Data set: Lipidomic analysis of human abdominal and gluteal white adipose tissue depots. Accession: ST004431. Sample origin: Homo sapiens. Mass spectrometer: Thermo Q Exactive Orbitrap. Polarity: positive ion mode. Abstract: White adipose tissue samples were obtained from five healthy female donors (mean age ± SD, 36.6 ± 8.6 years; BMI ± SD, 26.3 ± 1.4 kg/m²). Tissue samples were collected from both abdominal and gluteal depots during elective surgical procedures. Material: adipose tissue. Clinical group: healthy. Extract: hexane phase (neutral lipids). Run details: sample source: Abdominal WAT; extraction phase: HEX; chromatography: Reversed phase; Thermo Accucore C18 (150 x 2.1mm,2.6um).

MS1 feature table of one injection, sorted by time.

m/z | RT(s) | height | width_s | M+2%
275.2589 | 1656 | 2.0e5 | 495 | -
330.0093 | 1656 | 1.7e5 | 458 | -
469.3944 | 1656 | 1.3e5 | 395 | -
364.3430 | 1656 | 1.2e5 | 439 | -
809.7445 | 1656 | 9.6e4 | 46 | -
497.4258 | 1656 | 8.7e4 | 27 | -
513.4207 | 1659 | 1.2e5 | 379 | -
648.4643 | 1659 | 1.2e5 | 158 | -
371.3167 | 1662 | 1.1e6 | 508 | -
369.1261 | 1662 | 8.8e5 | 514 | -
427.8478 | 1662 | 1.7e5 | 436 | -
628.5000 | 1662 | 1.2e5 | 368 | -
325.2014 | 1662 | 9.6e4 | 45 | -
269.1754 | 1662 | 8.8e4 | 24 | -
798.7500 | 1662 | 8.5e4 | 51 | -
452.3232 | 1664 | 8.3e5 | 643 | -
299.2225 | 1664 | 1.2e5 | 382 | -
420.3335 | 1664 | 1.1e5 | 64 | -
655.3374 | 1664 | 1.0e5 | 163 | -
267.1589 | 1664 | 9.5e4 | 83 | -
773.2769 | 1664 | 9.1e4 | 59 | -
286.9590 | 1667 | 3.5e5 | 390 | -
279.1599 | 1670 | 1.8e6 | 506 | -
419.3168 | 1670 | 7.6e5 | 511 | -
618.3503 | 1670 | 3.1e5 | 579 | -
388.2554 | 1670 | 1.0e5 | 56 | -
300.2178 | 1670 | 9.5e4 | 35 | -
313.0980 | 1672 | 1.8e5 | 519 | -
404.3018 | 1672 | 1.3e5 | 384 | -
359.8598 | 1672 | 1.2e5 | 158 | -
327.0789 | 1675 | 1.6e6 | 508 | -
400.8287 | 1675 | 1.9e5 | 412 | -
518.4073 | 1675 | 9.3e4 | 32 | -
809.7441 | 1678 | 8.5e4 | 16 | -
351.2535 | 1681 | 8.7e4 | 99 | -
1075.0396 | 1683 | 1.9e5 | 11 | -
308.2804 | 1683 | 1.5e5 | 433 | -
550.4929 | 1683 | 1.2e5 | 248 | -
556.4950 | 1683 | 1.0e5 | 24 | -
518.3708 | 1686 | 8.8e4 | 27 | -
294.2153 | 1686 | 8.4e4 | 27 | -
370.1294 | 1689 | 2.1e5 | 503 | -
401.2186 | 1689 | 1.4e5 | 460 | -
252.0509 | 1689 | 1.2e5 | 382 | -
627.5411 | 1689 | 1.0e5 | 133 | -
478.1797 | 1689 | 9.2e4 | 125 | -
280.1632 | 1694 | 3.4e5 | 500 | -
464.3597 | 1694 | 8.2e4 | 64 | -
258.1367 | 1697 | 9.3e4 | 72 | -
656.5838 | 1697 | 9.2e4 | 13 | -
557.4466 | 1699 | 9.4e4 | 40 | -
576.5086 | 1699 | 8.7e4 | 37 | -
411.1733 | 1705 | 1.8e5 | 479 | -
592.5428 | 1705 | 1.4e5 | 398 | -
377.3274 | 1705 | 1.1e5 | 381 | -
275.2013 | 1705 | 1.1e5 | 164 | -
453.3992 | 1705 | 1.1e5 | 80 | -
341.2331 | 1705 | 9.2e4 | 48 | -
335.2574 | 1705 | 8.2e4 | 26 | -
327.0090 | 1707 | 1.6e6 | 503 | -
446.2762 | 1707 | 1.4e6 | 582 | -
474.3077 | 1707 | 3.8e5 | 585 | -
314.1476 | 1707 | 3.4e5 | 498 | -
637.3070 | 1707 | 2.2e5 | 511 | -
894.8069 | 1707 | 9.1e4 | 19 | -
711.5987 | 1707 | 7.9e4 | 50 | -
288.9561 | 1710 | 1.2e5 | 341 | -
279.1807 | 1710 | 1.0e5 | 324 | -
655.5727 | 1710 | 9.9e4 | 80 | -
371.1021 | 1710 | 9.4e4 | 45 | -
331.0030 | 1713 | 5.2e5 | 500 | -
419.2483 | 1713 | 3.4e5 | 569 | -
437.3469 | 1713 | 9.3e4 | 40 | -
337.2166 | 1713 | 8.5e4 | 21 | -
504.3916 | 1713 | 7.8e4 | 32 | -
646.3817 | 1715 | 3.8e5 | 545 | -
273.1857 | 1715 | 2.9e5 | 514 | -
584.4749 | 1715 | 1.9e5 | 471 | -
527.4362 | 1715 | 1.6e5 | 471 | -
895.7169 | 1715 | 1.3e5 | 298 | -
325.2012 | 1715 | 9.3e4 | 16 | -
328.3583 | 1718 | 1.2e5 | 275 | -
313.1442 | 1728 | 1.5e6 | 506 | -
252.9979 | 1728 | 2.3e5 | 503 | -
289.2745 | 1728 | 1.4e5 | 420 | -
571.4622 | 1728 | 1.3e5 | 425 | -
271.1900 | 1728 | 8.8e4 | 13 | -
424.2039 | 1728 | 8.7e4 | 16 | -
625.2389 | 1731 | 2.4e5 | 514 | -
312.2259 | 1731 | 8.9e4 | 35 | -
652.5543 | 1731 | 8.6e4 | 35 | -
615.4870 | 1731 | 8.3e4 | 29 | -
325.2931 | 1731 | 7.8e4 | 19 | -
497.8324 | 1734 | 1.1e5 | 53 | -
656.5838 | 1734 | 8.2e4 | 45 | -
333.3008 | 1736 | 9.7e4 | 98 | -
448.3518 | 1739 | 1.2e5 | 153 | -
497.4259 | 1739 | 1.0e5 | 64 | -
570.4384 | 1739 | 1.0e5 | 40 | -
470.8133 | 1742 | 1.5e5 | 368 | -
288.2541 | 1744 | 1.3e5 | 476 | -
838.7871 | 1744 | 8.7e4 | 29 | -
373.2958 | 1744 | 8.3e4 | 35 | -
565.8200 | 1747 | 8.2e4 | 21 | -
267.1727 | 1750 | 2.0e5 | 511 | -
425.1355 | 1750 | 8.5e4 | 35 | -
439.8731 | 1752 | 1.1e5 | 384 | -
869.6989 | 1752 | 8.7e4 | 35 | -
495.8355 | 1755 | 1.4e5 | 409 | -
507.8611 | 1755 | 9.4e4 | 69 | -
300.2178 | 1755 | 9.3e4 | 95 | -
344.8667 | 1766 | 2.0e5 | 439 | -
553.4616 | 1766 | 1.1e5 | 311 | -
429.8446 | 1768 | 1.1e5 | 331 | -
651.3370 | 1768 | 9.7e4 | 32 | -
550.2195 | 1768 | 9.2e4 | 90 | -
722.5952 | 1768 | 8.5e4 | 56 | -
271.1897 | 1771 | 8.0e4 | 40 | -
259.1912 | 1774 | 1.8e5 | 471 | -
647.3855 | 1774 | 1.6e5 | 406 | -
626.2376 | 1774 | 1.6e5 | 490 | -
644.4957 | 1774 | 1.3e5 | 417 | -
325.2011 | 1774 | 8.6e4 | 43 | -
258.1368 | 1776 | 9.9e4 | 37 | -
342.8696 | 1779 | 3.0e5 | 433 | -
265.2170 | 1779 | 1.9e5 | 553 | -
468.8165 | 1779 | 1.8e5 | 368 | -
454.2941 | 1779 | 9.1e4 | 19 | -
402.8256 | 1782 | 2.1e5 | 393 | -
253.1806 | 1782 | 1.4e5 | 425 | -
725.6142 | 1782 | 1.1e5 | 283 | -
518.4072 | 1782 | 9.3e4 | 82 | -
894.8077 | 1782 | 8.4e4 | 21 | -
497.4259 | 1784 | 9.8e4 | 55 | -
497.8325 | 1784 | 9.1e4 | 71 | -
269.2483 | 1787 | 1.5e5 | 479 | -
267.1585 | 1787 | 9.8e4 | 215 | -
765.6456 | 1787 | 9.3e4 | 61 | -
335.2575 | 1790 | 8.2e4 | 37 | -
335.2215 | 1792 | 1.0e5 | 308 | -
521.4583 | 1795 | 9.9e4 | 16 | -
446.3489 | 1798 | 9.1e4 | 48 | -
274.8821 | 1800 | 1.4e5 | 293 | -
552.1986 | 1800 | 1.2e5 | 376 | -
359.8598 | 1800 | 9.6e4 | 63 | -
303.1587 | 1803 | 9.2e4 | 111 | -
655.3374 | 1805 | 9.6e4 | 29 | -
881.8331 | 1805 | 9.1e4 | 37 | -
652.5536 | 1805 | 8.9e4 | 40 | -
373.2961 | 1805 | 8.4e4 | 45 | -
684.5792 | 1808 | 1.1e5 | 159 | -
286.9081 | 1808 | 9.2e4 | 37 | -
550.4929 | 1811 | 1.0e5 | 106 | -
371.1022 | 1811 | 9.8e4 | 111 | -
656.5838 | 1811 | 8.4e4 | 53 | -
699.7982 | 1813 | 1.1e5 | 220 | -
263.1650 | 1813 | 8.8e4 | 186 | -
301.9011 | 1816 | 1.1e5 | 363 | -
363.1726 | 1816 | 9.0e4 | 42 | -
448.3518 | 1821 | 1.1e5 | 93 | -
406.9541 | 1821 | 8.3e4 | 40 | -
453.3994 | 1824 | 9.0e4 | 21 | -
522.3865 | 1826 | 9.4e4 | 196 | -
605.5531 | 1826 | 9.3e4 | 26 | -
299.1477 | 1826 | 8.8e4 | 32 | -
536.8042 | 1829 | 1.6e5 | 365 | -
439.3835 | 1829 | 1.5e5 | 500 | -
932.8655 | 1829 | 7.6e4 | 16 | -
363.3115 | 1832 | 9.8e4 | 164 | -
335.2574 | 1832 | 8.4e4 | 32 | -
859.7766 | 1834 | 9.3e4 | 32 | -
521.4583 | 1834 | 9.2e4 | 29 | -
508.3863 | 1834 | 9.2e4 | 35 | -
261.2221 | 1837 | 8.7e4 | 55 | -
426.2194 | 1837 | 8.2e4 | 27 | -
425.1356 | 1837 | 8.0e4 | 37 | -
343.1323 | 1842 | 1.0e5 | 29 | -
830.7311 | 1842 | 1.0e5 | 21 | -
388.2554 | 1845 | 9.9e4 | 111 | -
541.4522 | 1845 | 8.0e4 | 37 | -
294.2413 | 1848 | 8.3e4 | 24 | -
455.3148 | 1850 | 1.7e5 | 409 | -
556.9449 | 1850 | 1.0e5 | 50 | -
251.1639 | 1850 | 1.0e5 | 308 | -
257.1368 | 1850 | 8.7e4 | 34 | -
552.5084 | 1850 | 8.2e4 | 32 | -
385.2358 | 1853 | 1.5e5 | 409 | -
779.6614 | 1853 | 8.5e4 | 27 | -
489.8776 | 1853 | 8.4e4 | 16 | -
480.8422 | 1856 | 3.1e5 | 371 | -
269.1754 | 1856 | 9.8e4 | 127 | -
550.2195 | 1856 | 9.3e4 | 45 | -
518.4074 | 1856 | 8.9e4 | 71 | -
826.7008 | 1856 | 8.7e4 | 29 | -
570.4384 | 1856 | 8.3e4 | 66 | -
410.8575 | 1861 | 6.1e5 | 414 | -
415.2738 | 1861 | 3.3e5 | 436 | -
619.3539 | 1861 | 1.1e5 | 159 | -
742.7638 | 1861 | 1.0e5 | 151 | -
507.8611 | 1861 | 9.9e4 | 82 | -
855.8309 | 1861 | 9.7e4 | 29 | -
835.7659 | 1861 | 9.6e4 | 188 | -
275.2013 | 1861 | 9.4e4 | 21 | -
605.5516 | 1861 | 8.2e4 | 16 | -
416.3552 | 1864 | 8.5e4 | 24 | -
888.7672 | 1866 | 1.9e5 | 319 | -
287.2225 | 1866 | 1.3e5 | 414 | -
702.5386 | 1866 | 1.0e5 | 112 | -
261.0776 | 1869 | 1.8e5 | 362 | -
606.7888 | 1869 | 1.4e5 | 308 | -
478.1796 | 1869 | 9.9e4 | 32 | -
333.3008 | 1869 | 9.4e4 | 79 | -
343.1323 | 1869 | 9.0e4 | 32 | -
859.7768 | 1869 | 8.2e4 | 34 | -
538.8012 | 1871 | 1.5e5 | 357 | -
300.2178 | 1871 | 1.0e5 | 90 | -
289.1786 | 1871 | 9.9e4 | 247 | -
858.7612 | 1871 | 8.2e4 | 18 | -
263.1650 | 1871 | 8.0e4 | 16 | -
468.3911 | 1877 | 4.0e5 | 561 | -
596.4382 | 1877 | 9.3e4 | 40 | -
313.3666 | 1882 | 1.5e5 | 463 | -
604.7918 | 1882 | 1.4e5 | 319 | -
631.8109 | 1885 | 1.2e5 | 313 | -
351.2534 | 1885 | 9.3e4 | 77 | -
665.4628 | 1885 | 8.9e4 | 27 | -
550.2195 | 1885 | 8.2e4 | 16 | -
305.1735 | 1885 | 8.2e4 | 16 | -
674.7765 | 1887 | 1.2e5 | 274 | -
275.2014 | 1890 | 1.1e5 | 43 | -
652.5536 | 1890 | 1.0e5 | 61 | -
546.8330 | 1893 | 4.6e5 | 308 | -
916.7974 | 1893 | 1.3e5 | 371 | -
363.3115 | 1893 | 1.0e5 | 93 | -
312.2261 | 1893 | 8.9e4 | 21 | -
263.0823 | 1893 | 8.3e4 | 48 | -
352.8985 | 1895 | 1.3e6 | 329 | -
490.8709 | 1895 | 4.3e5 | 233 | -
548.8300 | 1895 | 3.2e5 | 292 | -
521.3832 | 1895 | 2.9e5 | 468 | -
469.3306 | 1895 | 2.7e5 | 420 | -
442.3026 | 1895 | 2.5e5 | 439 | -
616.8176 | 1895 | 2.5e5 | 276 | -
394.3029 | 1895 | 2.3e5 | 452 | -
820.7806 | 1895 | 1.3e5 | 167 | -
740.7667 | 1895 | 1.1e5 | 215 | -
765.6454 | 1895 | 8.7e4 | 35 | -
903.7547 | 1895 | 8.1e4 | 16 | -
614.8204 | 1898 | 3.7e5 | 295 | -
686.4411 | 1898 | 1.1e5 | 316 | -
454.2942 | 1901 | 1.1e5 | 111 | -
274.8820 | 1901 | 1.0e5 | 59 | -
557.4468 | 1901 | 9.8e4 | 77 | -
615.4879 | 1901 | 9.3e4 | 61 | -
537.5375 | 1901 | 9.1e4 | 45 | -
426.2194 | 1901 | 8.5e4 | 22 | -
497.4259 | 1903 | 9.2e4 | 80 | -
672.7791 | 1906 | 1.2e5 | 282 | -
432.3332 | 1909 | 1.1e5 | 371 | -
448.3517 | 1909 | 9.7e4 | 59 | -
655.3372 | 1909 | 9.6e4 | 51 | -
470.3341 | 1909 | 9.2e4 | 51 | -
432.9196 | 1909 | 9.0e4 | 40 | -
596.9011 | 1909 | 7.8e4 | 13 | -
429.2624 | 1911 | 2.0e5 | 412 | -
550.4928 | 1911 | 1.1e5 | 43 | -
885.7869 | 1911 | 9.7e4 | 43 | -
459.3036 | 1911 | 9.3e4 | 13 | -
284.9109 | 1914 | 2.4e5 | 468 | -
350.9881 | 1914 | 2.3e5 | 360 | -
420.9693 | 1917 | 9.6e4 | 104 | -
337.2171 | 1917 | 8.4e4 | 56 | -
750.7955 | 1919 | 2.5e5 | 233 | -
385.1552 | 1919 | 1.8e5 | 414 | -
381.2260 | 1919 | 1.1e5 | 228 | -
1022.7452 | 1919 | 8.8e4 | 29 | -
659.2893 | 1925 | 1.6e5 | 414 | -
269.1752 | 1925 | 9.4e4 | 37 | -
263.1650 | 1925 | 8.6e4 | 37 | -
420.8862 | 1927 | 1.8e6 | 279 | -
429.2414 | 1927 | 7.3e5 | 300 | -
311.2580 | 1927 | 1.6e5 | 468 | -
337.2358 | 1927 | 1.2e5 | 351 | -
954.7578 | 1927 | 1.1e5 | 154 | -
333.3007 | 1927 | 1.1e5 | 29 | -
550.2195 | 1927 | 8.2e4 | 32 | -
393.2998 | 1930 | 8.9e5 | 447 | -
441.2990 | 1930 | 7.4e5 | 441 | -
391.1083 | 1930 | 2.0e5 | 417 | -
818.7830 | 1930 | 1.9e5 | 223 | -
284.9941 | 1930 | 1.4e5 | 327 | -
453.3995 | 1930 | 8.6e4 | 37 | -
371.1021 | 1930 | 8.5e4 | 43 | -
903.7568 | 1930 | 8.2e4 | 21 | -
886.7670 | 1933 | 1.3e5 | 164 | -
293.1739 | 1933 | 1.3e5 | 335 | -
522.3864 | 1933 | 9.9e4 | 53 | -
416.3551 | 1933 | 9.7e4 | 48 | -
286.9080 | 1935 | 8.3e4 | 24 | -
354.8954 | 1938 | 4.0e5 | 308 | -
412.8544 | 1938 | 3.9e5 | 433 | -
685.4377 | 1938 | 2.5e5 | 422 | -
752.7928 | 1938 | 1.7e5 | 218 | -
351.2537 | 1938 | 8.7e4 | 13 | -
478.8453 | 1941 | 5.0e5 | 414 | -
682.8081 | 1941 | 3.1e5 | 260 | -
569.4352 | 1941 | 1.9e5 | 276 | -
493.3517 | 1941 | 1.8e5 | 428 | -
450.8971 | 1941 | 1.3e5 | 162 | -
421.8897 | 1941 | 1.2e5 | 194 | -
448.3516 | 1941 | 9.7e4 | 13 | -
464.9129 | 1941 | 9.5e4 | 21 | -
337.2743 | 1941 | 8.9e4 | 37 | -
261.2220 | 1941 | 8.5e4 | 48 | -
430.2443 | 1943 | 2.1e5 | 300 | -
684.8051 | 1943 | 2.0e5 | 255 | -
475.3113 | 1943 | 9.2e4 | 27 | -
425.2161 | 1946 | 3.5e5 | 468 | -
369.8888 | 1949 | 2.1e5 | 498 | -
335.1262 | 1951 | 1.8e6 | 425 | -
437.8765 | 1951 | 4.2e5 | 466 | -
505.8645 | 1951 | 3.6e5 | 284 | -
573.8520 | 1951 | 3.0e5 | 257 | -
349.0610 | 1951 | 2.8e5 | 411 | -
641.8396 | 1951 | 2.6e5 | 241 | -
709.8271 | 1951 | 1.9e5 | 236 | -
777.8149 | 1951 | 1.7e5 | 188 | -
425.1357 | 1951 | 1.6e5 | 42 | -
343.1322 | 1951 | 1.2e5 | 18 | -
507.8609 | 1951 | 1.0e5 | 45 | -
304.3007 | 1954 | 1.7e6 | 582 | -
326.3789 | 1954 | 1.5e6 | 603 | -
488.8741 | 1954 | 1.4e6 | 241 | -
556.8617 | 1954 | 1.3e6 | 217 | -
624.8493 | 1954 | 1.0e6 | 180 | 34
692.8368 | 1954 | 8.8e5 | 162 | 39
259.1332 | 1954 | 6.0e5 | 180 | -
422.8830 | 1954 | 5.5e5 | 260 | -
558.8587 | 1954 | 3.7e5 | 223 | -
343.2960 | 1954 | 3.0e5 | 527 | -
332.3320 | 1954 | 3.0e5 | 629 | -
340.3583 | 1954 | 3.0e5 | 500 | -
311.9299 | 1954 | 2.6e5 | 127 | -
348.9911 | 1954 | 2.3e5 | 346 | -
417.3466 | 1954 | 2.2e5 | 255 | -
342.3740 | 1954 | 1.8e5 | 463 | -
258.1367 | 1954 | 1.8e5 | 162 | -
845.8021 | 1954 | 1.5e5 | 143 | -
298.3477 | 1954 | 1.4e5 | 460 | -
447.9053 | 1956 | 1.1e6 | 18 | -
760.8244 | 1956 | 8.7e5 | 96 | -
515.8933 | 1956 | 8.7e5 | 18 | -
270.9784 | 1956 | 8.2e5 | 58 | -
583.8808 | 1956 | 8.1e5 | 13 | -
423.2002 | 1956 | 7.2e5 | 268 | -
668.8720 | 1956 | 7.1e5 | 11 | -
451.2317 | 1956 | 6.9e5 | 217 | -
379.9175 | 1956 | 6.5e5 | 48 | -
651.8683 | 1956 | 6.3e5 | 13 | -
828.8116 | 1956 | 6.2e5 | 29 | -
299.1110 | 1956 | 5.6e5 | 265 | -
719.8557 | 1956 | 5.5e5 | 13 | -
787.8431 | 1956 | 4.7e5 | 16 | -
896.8001 | 1956 | 4.6e5 | 16 | -
474.9413 | 1956 | 4.6e5 | 13 | -
855.8305 | 1956 | 4.3e5 | 13 | -
964.7857 | 1956 | 4.1e5 | 13 | -
365.2782 | 1956 | 3.8e5 | 16 | -
923.8169 | 1956 | 3.8e5 | 11 | -
765.8384 | 1956 | 3.8e5 | 8 | -
542.9291 | 1956 | 3.4e5 | 13 | -
731.8445 | 1956 | 3.4e5 | 11 | -
1032.7738 | 1956 | 3.3e5 | 13 | -
365.1063 | 1956 | 3.2e5 | 16 | -
762.8219 | 1956 | 2.7e5 | 114 | -
406.9536 | 1956 | 2.6e5 | 11 | -
678.9038 | 1956 | 2.5e5 | 11 | -
991.8055 | 1956 | 2.4e5 | 11 | -
304.1551 | 1956 | 2.3e5 | 80 | -
1100.7603 | 1956 | 2.0e5 | 24 | -
1059.7925 | 1956 | 2.0e5 | 11 | -
261.1113 | 1956 | 2.0e5 | 37 | -
830.8089 | 1956 | 1.9e5 | 24 | -
479.2632 | 1956 | 1.7e5 | 231 | -
294.2412 | 1956 | 1.6e5 | 45 | -
651.3370 | 1956 | 1.5e5 | 170 | -
271.1895 | 1956 | 1.4e5 | 175 | -
457.2788 | 1956 | 1.2e5 | 11 | -
919.8164 | 1956 | 1.2e5 | 324 | -
319.2254 | 1956 | 1.1e5 | 265 | -
623.3055 | 1956 | 1.0e5 | 24 | -
1110.7908 | 1959 | 1.4e6 | 11 | -
446.8889 | 1959 | 1.4e6 | 11 | -
804.8464 | 1959 | 1.3e6 | 11 | -
736.8591 | 1959 | 1.2e6 | 11 | -
872.8339 | 1959 | 1.1e6 | 11 | -
256.9627 | 1959 | 1.0e6 | 16 | -
514.8768 | 1959 | 8.8e5 | 11 | -
378.9012 | 1959 | 8.8e5 | 11 | -
1178.7787 | 1959 | 8.5e5 | 11 | -
